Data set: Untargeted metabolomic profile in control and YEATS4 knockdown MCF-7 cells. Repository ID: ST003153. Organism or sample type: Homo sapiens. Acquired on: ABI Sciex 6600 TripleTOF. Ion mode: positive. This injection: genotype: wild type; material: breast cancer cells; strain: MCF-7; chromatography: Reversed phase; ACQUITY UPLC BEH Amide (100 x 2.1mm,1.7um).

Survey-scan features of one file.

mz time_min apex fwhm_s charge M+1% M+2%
246.154 4.65 6.8e3 3 - - -
156.038 4.65 4.8e3 9 - - -
466.169 4.65 3.3e3 3 - - -
530.165 4.65 3.3e3 3 - - -
224.993 4.65 3.2e3 3 - - -
363.103 4.65 1.7e3 9 - - -
327.120 4.65 1.7e3 3 - - -
504.117 4.65 1.5e3 3 - - -
414.136 4.66 1.4e4 3 - - -
516.082 4.66 8.6e3 3 - - -
168.002 4.66 7.1e3 3 - - -
426.098 4.66 5.8e3 2 - - -
299.103 4.66 5.8e3 4 - - -
212.048 4.66 5.7e3 3 - - -
293.022 4.66 5.0e3 4 - - -
628.300 4.66 2.6e3 4 - - -
366.178 4.66 2.5e3 3 - - -
399.159 4.66 1.9e3 5 - - -
344.194 4.66 1.6e3 3 - - -
440.121 4.66 1.6e3 4 - - -
169.102 4.66 1.5e3 9 - - -
814.409 4.66 1.5e3 3 - - -
401.256 4.68 1.2e4 4 - - -
202.078 4.68 8.7e3 3 - - -
423.237 4.68 2.4e3 3 - - -
173.098 4.68 1.9e3 3 - - -
246.037 4.68 1.7e3 4 - - -
439.212 4.68 1.5e3 3 - - -
303.098 4.69 1.3e4 4 - - -
276.191 4.69 1.0e4 3 - - -
367.095 4.69 6.3e3 3 - - -
197.066 4.69 5.2e3 8 - - -
539.303 4.69 4.7e3 4 1 29 -
106.053 4.69 4.6e3 3 - - -
201.094 4.69 4.5e3 3 - - -
250.089 4.69 4.1e3 2 - - -
186.015 4.69 3.0e3 3 - - -
645.311 4.69 2.1e3 4 - - -
555.276 4.69 2.1e3 4 1 35 -
180.108 4.70 5.1e3 4 - - -
200.054 4.70 3.4e3 3 - - -
517.320 4.70 2.0e3 4 1 35 -
166.091 4.71 1.5e4 6 - - -
245.159 4.71 7.3e3 2 - - -
208.071 4.71 6.0e3 3 - - -
287.139 4.71 3.6e3 6 - - -
121.088 4.71 3.0e3 8 - - -
314.036 4.71 2.9e3 8 - - -
357.228 4.71 2.2e3 4 - - -
281.064 4.71 2.1e3 3 - - -
256.973 4.73 1.0e4 6 - - -
211.083 4.73 2.0e3 10 - - -
272.024 4.73 1.7e3 9 - - -
230.078 4.74 8.2e3 5 - - -
124.028 4.74 7.6e3 7 - - -
272.021 4.74 1.9e3 6 - - -
238.046 4.75 4.4e3 10 - - -
214.962 4.75 3.7e3 8 - - -
252.063 4.75 2.8e3 5 - - -
60.082 4.75 2.5e3 4 - - -
351.136 4.75 1.8e3 4 - - -
149.028 4.76 9.9e3 10 - - -
226.112 4.76 6.2e3 3 - - -
83.012 4.76 3.1e3 56 - - -
180.985 4.76 3.0e3 7 - - -
172.949 4.76 2.3e3 5 - - -
445.290 4.76 1.9e3 3 - - -
286.124 4.76 1.9e3 3 - - -
144.106 4.77 1.6e4 5 - - -
203.511 4.77 1.1e4 4 - - -
167.037 4.77 5.9e3 3 - - -
512.277 4.77 1.6e3 3 - - -
536.187 4.78 2.3e3 12 - - -
684.231 4.78 1.6e3 5 1 60 60
243.177 4.79 1.3e4 3 1 24 -
141.070 4.79 1.2e4 3 - - -
105.113 4.79 7.4e3 2 - - -
279.169 4.79 3.5e3 34 - - -
536.188 4.79 2.6e3 17 - - -
208.177 4.79 2.6e3 7 - - -
237.205 4.79 2.1e3 4 - - -
371.330 4.79 1.9e3 39 - - -
243.181 4.79 1.5e4 4 1 21 -
175.077 4.79 1.1e4 1 - - -
197.061 4.79 7.5e3 2 - - -
247.087 4.79 2.8e3 3 - - -
474.281 4.79 2.1e3 2 - - -
254.170 4.79 2.1e3 5 - - -
170.069 4.80 1.5e4 6 1 12 -
231.106 4.80 4.3e3 2 - - -
200.056 4.80 3.5e3 3 - - -
151.066 4.80 2.6e3 2 - - -
354.255 4.80 2.1e3 7 1 40 -
167.095 4.80 1.9e3 3 - - -
363.106 4.80 1.7e3 5 - - -
131.085 4.81 1.0e4 3 - - -
373.223 4.81 9.2e3 3 1 25 -
122.075 4.81 4.5e3 7 - - -
130.090 4.81 3.7e3 3 - - -
271.106 4.84 6.3e3 6 - - -
